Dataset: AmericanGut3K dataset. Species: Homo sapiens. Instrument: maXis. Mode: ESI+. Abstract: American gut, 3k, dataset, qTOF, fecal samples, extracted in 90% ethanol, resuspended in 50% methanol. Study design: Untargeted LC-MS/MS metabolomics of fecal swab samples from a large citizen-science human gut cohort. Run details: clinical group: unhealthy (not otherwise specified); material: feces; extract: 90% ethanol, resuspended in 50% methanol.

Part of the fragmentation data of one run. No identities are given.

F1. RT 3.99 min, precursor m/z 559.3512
'215.126': 100
'541.327': 22
'303.181': 22
'89.058': 21
'523.310': 19
'197.116': 17
'177.108': 16
'216.128': 14
'133.086': 14
'259.155': 11
'559.353': 11
'232.122': 10
'221.134': 9
'557.314': 8
'166.086': 8
'542.332': 8
'125.096': 7
'543.340': 5

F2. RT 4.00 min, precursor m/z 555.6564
'215.125': 100
'133.082': 39
'523.310': 28
'541.326': 27
'89.058': 26
'177.110': 25
'216.133': 16
'221.138': 14
'259.149': 12
'239.163': 10
'155.097': 9
'303.177': 9
'199.127': 8
'144.074': 8
'550.318': 8
'131.067': 8
'347.197': 8
'217.102': 7

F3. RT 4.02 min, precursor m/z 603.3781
'215.126': 100
'259.151': 20
'603.377': 19
'567.335': 15
'216.132': 10
'303.178': 10
'585.346': 10
'586.355': 8
'133.084': 8
'347.211': 5
'177.110': 4
'568.340': 4
'125.094': 3
'391.225': 3
'221.134': 3
'89.057': 3

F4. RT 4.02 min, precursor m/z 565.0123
'133.085': 100
'89.058': 65
'177.108': 39
'221.137': 37
'563.309': 30
'146.091': 23
'131.067': 20
'124.081': 17
'175.095': 14
'199.124': 14
'249.039': 11
'161.128': 11
'275.138': 11
'155.090': 10
'563.009': 10
'257.807': 10
'309.040': 10
'467.223': 10

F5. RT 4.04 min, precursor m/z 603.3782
'215.128': 100
'603.379': 24
'567.339': 15
'585.357': 14
'259.155': 12
'133.085': 9
'303.175': 8
'197.114': 7
'601.675': 7
'586.350': 7
'89.058': 6
'601.332': 6
'125.095': 6
'568.333': 5
'221.119': 4
'216.127': 4
'241.144': 4
'217.136': 4

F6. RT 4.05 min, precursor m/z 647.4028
'215.126': 100
'259.151': 19
'629.383': 18
'216.127': 18
'133.082': 13
'303.179': 13
'611.361': 12
'197.114': 9
'347.206': 8
'217.131': 7
'89.057': 7
'177.109': 6
'241.135': 5
'644.001': 5
'612.366': 4
'463.251': 4

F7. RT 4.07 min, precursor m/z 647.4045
'215.126': 100
'647.402': 17
'259.153': 13
'611.372': 13
'303.180': 13
'216.127': 12
'629.373': 9
'133.086': 8
'89.059': 6
'197.114': 6
'630.379': 5
'347.201': 5
'567.334': 5
'241.139': 4
'644.011': 4
'177.109': 4
'463.246': 4
'612.366': 4

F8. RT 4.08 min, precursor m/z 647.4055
'215.126': 100
'611.373': 21
'303.180': 19
'216.130': 18
'647.406': 18
'630.391': 12
'125.093': 10
'259.142': 9
'629.372': 8
'645.698': 8
'89.064': 7
'435.089': 7
'133.085': 6
'258.148': 6
'644.005': 6
'409.675': 5
'636.035': 5
'79.055': 5

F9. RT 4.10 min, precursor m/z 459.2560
'459.255': 100
'155.095': 14
'89.052': 9
'179.100': 7
'199.122': 7
'133.083': 6
'374.157': 6
'263.810': 6
'450.129': 6
'454.006': 6
'175.089': 5
'374.906': 5
'337.094': 5
'399.168': 5
'429.512': 5
'115.072': 4
'367.908': 4
'423.016': 4

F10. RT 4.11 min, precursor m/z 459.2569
'459.256': 100
'289.049': 5
'349.122': 5
'364.044': 5
'396.096': 5
'353.149': 4
'199.123': 4
'273.910': 4
'148.116': 4
'185.045': 4
'131.081': 4
'212.058': 4
'334.026': 3
'218.163': 3
'262.098': 3
'276.032': 3
'331.044': 3
'133.082': 3

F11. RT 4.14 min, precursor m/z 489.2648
'489.264': 100
'133.084': 11
'89.056': 5
'393.212': 5
'209.102': 4
'252.984': 4
'109.099': 4
'229.079': 4
'177.113': 4
'185.087': 4
'240.988': 4
'413.722': 4
'121.097': 3
'221.147': 3
'243.152': 3
'362.214': 3
'460.218': 3
'359.100': 3

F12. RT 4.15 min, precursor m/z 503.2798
'503.282': 100
'89.058': 16
'146.093': 7
'124.081': 5
'232.124': 5
'155.097': 4
'473.945': 4
'398.735': 4
'133.085': 4
'243.155': 4
'177.109': 4
'416.240': 3
'421.061': 3
'103.035': 3
'119.081': 3
'125.027': 3
'443.145': 3
'102.068': 2

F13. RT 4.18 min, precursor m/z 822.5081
'822.512': 100
'215.126': 76
'259.152': 28
'347.204': 22
'133.085': 20
'303.173': 12
'439.509': 12
'219.148': 11
'358.722': 10
'787.476': 10
'735.297': 10
'500.156': 9
'805.466': 9
'179.129': 8
'249.255': 8
'304.178': 8
'458.874': 8
'192.892': 8

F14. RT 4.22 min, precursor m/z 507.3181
'199.131': 100
'200.133': 21
'507.316': 20
'109.099': 12
'283.182': 9
'127.117': 8
'504.247': 8
'483.533': 8
'504.282': 7
'365.410': 7
'429.107': 7
'433.151': 7
'173.095': 6
'139.098': 6
'102.064': 6
'250.186': 5
'309.081': 5
'116.000': 5

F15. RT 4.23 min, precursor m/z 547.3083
'547.306': 100
'199.129': 17
'89.058': 8
'545.301': 4
'395.237': 4
'371.119': 3
'140.069': 3
'133.087': 3
'542.242': 3
'243.166': 3
'125.096': 2
'154.052': 2
'229.018': 2
'203.771': 2
'404.712': 2
'113.060': 2
'303.086': 2
'171.105': 2

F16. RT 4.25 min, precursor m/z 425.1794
'197.150': 100
'365.159': 82
'245.905': 74
'305.133': 74
'133.087': 72
'288.147': 71
'177.111': 62
'182.100': 58
'199.137': 57
'300.980': 57
'312.060': 52
'273.133': 46
'213.034': 45
'401.147': 45
'215.124': 42
'233.022': 42
'344.864': 40
'143.088': 38

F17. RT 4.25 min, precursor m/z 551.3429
'199.130': 100
'549.330': 22
'548.315': 20
'221.138': 12
'87.044': 11
'548.259': 10
'549.287': 9
'251.083': 9
'95.045': 8
'136.006': 8
'200.135': 8
'133.082': 8
'139.126': 7
'376.241': 7
'225.131': 7
'317.197': 7
'192.009': 7
'109.099': 7

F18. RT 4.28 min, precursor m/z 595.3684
'199.130': 100
'592.340': 67
'593.348': 25
'133.084': 16
'89.058': 13
'265.172': 13
'200.132': 11
'331.214': 10
'243.156': 10
'164.105': 9
'209.119': 9
'210.913': 9
'228.127': 9
'481.843': 9
'205.844': 8
'80.051': 8
'168.103': 8
'311.092': 8

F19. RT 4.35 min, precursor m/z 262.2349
'262.237': 100
'214.213': 65
'85.099': 13
'215.226': 13
'118.081': 10
'155.147': 9
'230.033': 7
'255.050': 7
'216.197': 6
'175.931': 6
'214.939': 6
'228.137': 6
'122.080': 5
'153.050': 5
'126.085': 5

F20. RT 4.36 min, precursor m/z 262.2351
'262.236': 100
'214.212': 26
'122.080': 13
'215.213': 7
'215.153': 4
'213.036': 4
'181.033': 4
'241.075': 4
'155.080': 4
'147.037': 3
'244.229': 3
'118.084': 3

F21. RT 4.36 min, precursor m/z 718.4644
'199.131': 100
'718.460': 76
'89.058': 36
'201.134': 16
'177.110': 12
'297.042': 11
'369.179': 11
'536.173': 10
'331.189': 9
'179.118': 9
'628.895': 9
'221.129': 9
'272.274': 9
'133.085': 8
'99.075': 8
'232.131': 8
'641.380': 8
'148.116': 8

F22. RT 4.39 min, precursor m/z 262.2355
'262.235': 100
'214.216': 16
'244.222': 9
'238.293': 7
'117.070': 6
'88.070': 6
'260.228': 6
'104.072': 5
'219.021': 5
'235.936': 5
'202.129': 4
'215.218': 4
'187.010': 4
'202.064': 4

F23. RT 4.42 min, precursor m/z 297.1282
'297.131': 100
'295.157': 17
'237.105': 11
'129.067': 11
'249.017': 7
'219.178': 6
'95.046': 6
'107.084': 6
'195.132': 6
'155.106': 5
'155.045': 5
'137.134': 5
'153.124': 5
'207.052': 5
'220.103': 5
'239.161': 4
'255.013': 4
'229.148': 4

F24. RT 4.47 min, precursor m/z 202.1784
'202.177': 100
'174.184': 29
'184.166': 7
'185.169': 6
'162.047': 6
'103.051': 5
'125.128': 5
'156.177': 4
'184.206': 4

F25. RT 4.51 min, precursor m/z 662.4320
'143.105': 100
'662.436': 82
'645.408': 13
'133.085': 12
'89.060': 10
'646.403': 6
'660.412': 5
'276.158': 5
'221.135': 5
'144.105': 4
'617.867': 4
'399.265': 4
'111.070': 4
'144.080': 4
'590.922': 4
'385.183': 4
'177.111': 4
'622.021': 4

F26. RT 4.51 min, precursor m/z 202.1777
'202.177': 100
'174.181': 53
'187.120': 17
'184.165': 16
'169.020': 9
'97.991': 7
'156.169': 6
'175.186': 6
'137.959': 6
'116.984': 5
'159.115': 5

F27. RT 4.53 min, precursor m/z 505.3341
'505.334': 100
'403.276': 5
'488.439': 4
'430.477': 4
'424.070': 4
'189.127': 4
'117.089': 3
'388.184': 3
'221.140': 3
'309.105': 3
'174.132': 3
'188.104': 3
'330.888': 3
'97.026': 3
'263.024': 3
'368.885': 3
'375.106': 3
'375.938': 3

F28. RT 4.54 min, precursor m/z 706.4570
'143.104': 100
'706.463': 91
'703.225': 7
'89.057': 7
'644.006': 6
'353.214': 6
'201.162': 5
'133.086': 5
'249.171': 4
'256.809': 4
'221.139': 4
'374.655': 4
'283.197': 4
'554.679': 4
'698.408': 4
'87.042': 4
'155.079': 4
'357.833': 4

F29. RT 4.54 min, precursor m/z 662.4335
'143.105': 100
'662.425': 52
'177.106': 17
'199.133': 12
'645.407': 11
'133.085': 11
'660.370': 9
'89.057': 8
'364.719': 7
'337.143': 7
'241.828': 6
'323.208': 6
'458.849': 6
'581.315': 6
'144.073': 5
'460.105': 5
'144.105': 5
'201.107': 5

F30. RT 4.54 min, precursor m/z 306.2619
'306.260': 100
'214.216': 47
'158.976': 43
'275.031': 37
'258.240': 20
'129.067': 16
'277.035': 13
'166.107': 9
'162.014': 7
'215.216': 7
'172.027': 7
'122.103': 7
'125.093': 7
'244.225': 7
'276.040': 7
'91.046': 6
'160.967': 6
'132.961': 6

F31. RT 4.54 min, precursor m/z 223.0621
'209.012': 100
'210.008': 95
'178.123': 79
'208.025': 72
'163.037': 70
'223.060': 58
'116.976': 56
'122.005': 56
'119.999': 53
'218.953': 47
'190.999': 37

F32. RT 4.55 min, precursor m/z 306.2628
'306.263': 100
'214.217': 50
'158.973': 32
'275.043': 17
'89.058': 12
'277.038': 11
'258.241': 11
'132.101': 9
'166.116': 8
'215.216': 7
'129.065': 7
'276.042': 7
'231.094': 7
'278.004': 7
'87.942': 6
'113.095': 6
'186.115': 6
'187.024': 6

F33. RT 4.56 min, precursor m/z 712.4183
'712.417': 100
'429.108': 11
'709.438': 10
'102.062': 8
'375.132': 8
'595.254': 8
'385.146': 7
'538.921': 7
'595.324': 6
'487.663': 6
'709.649': 6
'245.183': 6
'656.010': 6
'699.312': 6
'183.118': 6
'234.941': 6
'369.918': 5
'320.998': 5

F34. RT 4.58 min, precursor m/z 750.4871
'750.486': 100
'143.106': 40
'733.453': 22
'89.057': 21
'561.499': 16
'734.459': 13
'144.107': 11
'566.953': 11
'629.241': 10
'670.962': 9
'373.331': 9
'458.273': 8
'189.134': 8
'194.858': 8
'116.840': 8
'221.132': 8
'235.099': 7
'584.379': 7

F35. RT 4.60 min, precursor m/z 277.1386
'277.140': 100
'160.973': 32
'129.071': 20
'158.970': 17
'231.928': 15
'275.047': 11
'189.072': 9
'232.034': 9
'91.052': 9
'248.074': 9
'152.941': 8
'177.011': 8
'216.092': 8

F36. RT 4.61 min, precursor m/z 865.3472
'865.356': 100
'822.910': 12
'589.927': 10
'780.747': 8
'430.121': 8
'861.406': 8
'179.121': 8
'340.229': 8
'384.150': 8
'655.097': 8
'862.264': 8
'773.124': 7
'437.015': 7
'536.219': 7
'862.380': 7
'316.165': 7
'813.528': 7
'321.073': 6

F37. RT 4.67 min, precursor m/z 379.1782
'319.154': 100
'177.123': 95
'259.126': 42
'321.162': 36
'118.070': 26
'176.144': 21
'240.161': 21
'191.064': 18
'303.071': 18
'343.077': 18
'237.143': 17
'263.157': 17
'297.165': 17
'377.160': 17
'138.131': 16
'163.112': 16
'303.215': 16
'303.141': 15

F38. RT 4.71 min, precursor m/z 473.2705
'473.269': 100
'113.067': 11
'219.134': 10
'291.195': 10
'441.339': 10
'430.130': 9
'135.073': 8
'183.002': 8
'163.025': 8
'87.041': 7
'102.089': 7
'399.207': 7
'341.011': 7
'155.108': 7
'175.145': 7
'300.920': 6
'347.833': 6
'415.263': 6

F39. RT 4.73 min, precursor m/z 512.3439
'169.121': 100
'512.345': 24
'170.124': 20
'133.084': 15
'496.315': 14
'331.203': 11
'80.055': 10
'253.173': 9
'495.304': 9
'312.180': 8
'243.184': 8
'350.224': 8
'235.067': 8
'89.057': 7
'115.074': 7
'177.105': 7
'366.179': 7
'431.000': 7

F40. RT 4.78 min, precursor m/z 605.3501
'605.353': 100
'442.145': 13
'591.369': 12
'252.168': 12
'603.302': 11
'275.062': 10
'216.075': 9
'558.258': 8
'169.117': 8
'601.140': 8
'206.114': 8
'195.102': 8
'114.085': 7
'133.084': 7
'170.090': 7
'602.333': 7
'245.156': 7
'268.940': 7

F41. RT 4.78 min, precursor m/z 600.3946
'169.121': 100
'600.391': 38
'133.082': 23
'89.058': 18
'584.371': 18
'597.291': 15
'117.089': 12
'190.118': 12
'290.689': 11
'560.285': 11
'329.876': 10
'120.085': 10
'305.063': 10
'364.132': 9
'375.713': 9
'459.195': 8
'135.092': 8
'144.063': 8

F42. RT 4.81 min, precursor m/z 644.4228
'644.420': 100
'169.121': 53
'133.084': 32
'627.392': 21
'628.411': 16
'89.063': 11
'177.108': 10
'243.192': 9
'383.746': 9
'271.143': 9
'562.967': 9
'143.108': 9
'292.844': 9
'87.042': 8
'451.295': 8
'170.131': 8
'642.016': 8
'274.188': 7

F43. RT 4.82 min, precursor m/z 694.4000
'694.406': 100
'298.176': 39
'221.133': 32
'468.469': 27
'492.157': 24
'624.876': 24
'199.138': 22
'548.676': 22
'348.182': 21
'207.133': 20
'214.153': 20
'552.547': 20
'691.590': 20
'326.910': 19
'467.119': 19
'634.407': 19
'89.062': 17
'133.083': 17

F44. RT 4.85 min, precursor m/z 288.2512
'288.250': 100
'120.060': 11
'158.022': 10
'243.021': 9
'111.081': 9
'113.059': 8
'270.234': 7
'201.043': 7
'215.179': 7
'242.257': 7
'97.099': 6
'243.239': 6
'226.098': 6
'259.105': 6
'102.054': 6
'190.093': 5
'284.173': 5
'286.154': 5

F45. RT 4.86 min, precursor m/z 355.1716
'355.172': 100
'177.128': 47
'353.122': 22
'91.056': 20
'297.171': 19
'233.052': 18
'293.139': 17
'169.077': 16
'297.230': 15
'314.200': 15
'79.052': 15
'238.149': 13
'337.169': 13
'305.003': 13
'79.001': 12
'235.138': 12
'325.042': 12
'121.094': 12

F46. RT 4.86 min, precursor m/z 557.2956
'557.293': 100
'555.301': 22
'171.131': 16
'520.791': 16
'555.251': 15
'159.009': 10
'225.181': 10
'374.051': 10
'229.132': 9
'117.089': 8
'99.077': 8
'215.102': 8
'338.234': 8
'125.078': 8
'351.130': 8
'555.359': 8
'261.151': 7
'283.173': 7

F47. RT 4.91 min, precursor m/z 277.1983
'171.135': 100
'172.140': 21
'228.231': 11
'189.997': 8
'159.977': 7
'203.075': 7
'167.045': 7
'261.145': 7
'234.995': 6
'133.084': 6
'236.993': 6
'241.076': 6
'98.977': 6

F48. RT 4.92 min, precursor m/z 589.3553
'589.354': 100
'375.209': 14
'575.043': 13
'102.069': 13
'558.017': 13
'133.082': 12
'207.173': 12
'321.052': 12
'428.515': 11
'469.249': 11
'303.169': 11
'95.084': 10
'103.037': 10
'291.202': 10
'337.211': 9
'143.086': 9
'176.966': 9
'586.889': 8

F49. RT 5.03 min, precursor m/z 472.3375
'171.136': 100
'453.305': 14
'172.139': 10
'470.331': 10
'454.307': 4
'133.084': 3

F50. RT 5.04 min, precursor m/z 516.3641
'171.136': 100
'514.358': 22
'497.331': 18
'172.139': 11
'133.084': 5
'89.058': 4
'498.334': 4

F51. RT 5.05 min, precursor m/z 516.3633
'171.136': 100
'514.358': 25
'497.331': 22
'172.140': 10
'498.336': 5
'133.084': 4
'89.058': 4

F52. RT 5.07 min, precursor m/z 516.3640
'171.136': 100
'514.358': 25
'497.331': 21
'172.139': 12
'498.336': 5
'133.084': 4
'89.058': 4

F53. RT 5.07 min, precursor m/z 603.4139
'171.136': 100
'585.385': 14
'603.415': 14
'172.139': 10
'133.084': 7
'89.058': 5
'586.388': 4

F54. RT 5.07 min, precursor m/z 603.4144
'171.136': 100
'585.384': 24
'603.413': 23
'172.140': 10
'586.388': 8
'133.084': 7
'89.058': 5
'177.110': 4

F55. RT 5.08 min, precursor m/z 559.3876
'171.136': 100
'541.357': 17
'559.387': 11
'172.139': 10
'89.058': 5
'542.360': 5
'133.084': 4

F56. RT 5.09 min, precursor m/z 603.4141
'171.136': 100
'603.415': 24
'585.384': 22
'172.139': 11
'586.386': 7
'133.084': 6
'89.058': 5
'177.111': 3

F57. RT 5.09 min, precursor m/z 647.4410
'171.136': 100
'647.440': 20
'629.412': 13
'172.140': 9
'133.084': 7
'89.058': 6
'630.415': 5

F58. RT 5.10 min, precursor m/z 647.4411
'171.136': 100
'647.441': 33
'629.411': 22
'172.140': 11
'630.412': 7
'133.084': 7
'89.058': 6
'177.110': 3

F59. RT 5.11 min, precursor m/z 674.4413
'171.136': 100
'172.139': 12
'133.084': 9
'89.058': 8
'177.111': 6
'674.442': 5
'303.216': 4

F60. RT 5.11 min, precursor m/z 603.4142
'171.136': 100
'585.383': 14
'603.416': 14
'172.140': 10
'133.083': 7
'89.058': 6
'586.388': 5

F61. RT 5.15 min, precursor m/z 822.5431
'171.136': 100
'822.544': 62
'172.139': 11
'89.058': 8
'133.083': 5
'805.522': 4

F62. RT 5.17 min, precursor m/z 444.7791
'171.136': 100
'89.058': 14
'177.111': 11
'133.085': 8
'166.089': 7
'172.139': 7
'436.766': 6
'265.165': 5
'127.111': 5
'385.089': 5
'249.178': 4
'137.096': 4
'415.253': 4
'193.050': 3
'401.716': 3
'81.068': 3
'135.081': 3

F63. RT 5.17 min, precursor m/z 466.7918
'171.136': 100
'172.139': 23
'133.084': 14
'177.113': 13
'89.055': 12
'127.112': 10
'391.146': 7
'188.100': 6
'373.132': 6
'407.200': 6
'273.167': 6
'259.199': 6
'347.184': 6
'459.784': 6
'221.137': 5
'289.185': 4
'265.162': 4
'189.032': 4

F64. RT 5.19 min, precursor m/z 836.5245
'171.135': 100
'836.526': 47
'133.083': 14
'172.138': 12
'779.401': 10
'826.364': 10
'189.190': 10
'177.106': 8
'379.207': 8
'759.350': 8
'269.182': 8
'520.310': 8
'309.278': 7
'506.246': 7
'741.421': 7
'829.974': 7
'700.294': 7
'753.452': 7

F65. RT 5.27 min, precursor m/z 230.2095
'230.209': 100
'202.214': 30
'212.202': 13
'212.237': 6
'184.206': 4
'202.190': 3
'169.160': 3
'189.115': 3
'184.956': 2
'203.221': 2
'77.004': 2
'212.109': 2
'85.098': 2

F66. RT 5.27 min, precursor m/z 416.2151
'119.084': 100
'135.078': 12
'120.086': 7
'129.052': 3

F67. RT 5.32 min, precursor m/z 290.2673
'290.266': 100
'242.245': 25
'122.078': 7
'88.074': 5
'243.250': 3
'145.019': 2
'272.255': 2
'104.062': 2
'242.185': 2
'118.082': 2
'214.144': 2
'228.237': 2
'175.206': 2
'288.260': 1
'198.224': 1
'106.079': 1
'123.083': 1
'285.730': 1

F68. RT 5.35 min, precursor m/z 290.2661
'290.268': 100
'242.245': 26
'243.253': 4
'215.759': 3
'210.214': 3
'288.255': 2
'272.260': 2
'136.995': 2
'85.099': 2
'118.083': 2
'88.072': 2
'183.119': 2
'200.200': 1
'122.076': 1

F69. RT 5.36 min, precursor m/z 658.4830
'175.132': 100
'117.090': 34
'233.164': 26
'291.215': 22
'357.144': 18
'317.064': 15
'221.140': 14
'658.483': 13
'210.118': 13
'253.219': 13
'349.265': 12
'501.790': 12
'374.248': 11
'379.138': 11
'335.177': 11
'81.066': 11
'185.153': 11
'89.064': 10

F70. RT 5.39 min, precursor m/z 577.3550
'577.357': 100
'98.983': 15
'574.382': 14
'575.379': 12
'575.293': 11
'281.182': 11
'144.070': 10
'161.133': 10
'541.313': 10
'125.095': 9
'321.210': 9
'515.217': 9
'215.176': 9
'529.139': 9
'81.033': 8
'464.235': 8
'261.190': 7
'385.138': 7

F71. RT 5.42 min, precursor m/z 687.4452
'357.144': 100
'323.258': 48
'371.165': 31
'358.148': 26
'89.061': 16
'335.168': 16
'593.319': 14
'650.449': 14
'684.325': 13
'143.105': 12
'245.232': 12
'161.132': 11
'253.202': 11
'684.393': 11
'465.256': 11
'670.665': 11
'251.174': 10
'384.169': 9

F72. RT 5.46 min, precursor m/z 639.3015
'639.302': 100
'636.361': 49
'637.372': 33
'519.251': 27
'459.238': 20
'199.144': 18
'331.194': 16
'579.274': 15
'133.083': 12
'520.251': 12
'328.214': 10
'239.171': 10
'313.203': 10
'605.428': 8
'325.254': 8
'555.299': 8
'120.094': 7
'269.210': 6

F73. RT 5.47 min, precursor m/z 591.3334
'591.334': 100
'589.360': 8
'133.087': 7
'171.136': 6
'89.059': 6
'76.983': 5
'588.292': 4
'269.215': 4
'334.690': 4
'436.153': 4
'589.269': 4
'98.983': 3
'119.079': 3
'217.136': 3
'588.372': 3
'336.746': 3
'521.326': 3
'285.206': 3

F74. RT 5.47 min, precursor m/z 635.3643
'635.361': 100
'579.278': 7
'632.425': 7
'143.086': 6
'187.151': 6
'558.305': 5
'172.138': 5
'199.152': 5
'519.248': 5
'512.217': 5
'313.272': 4
'433.258': 4
'559.270': 4
'199.124': 4
'459.262': 4
'497.281': 4
'130.080': 4
'89.058': 4
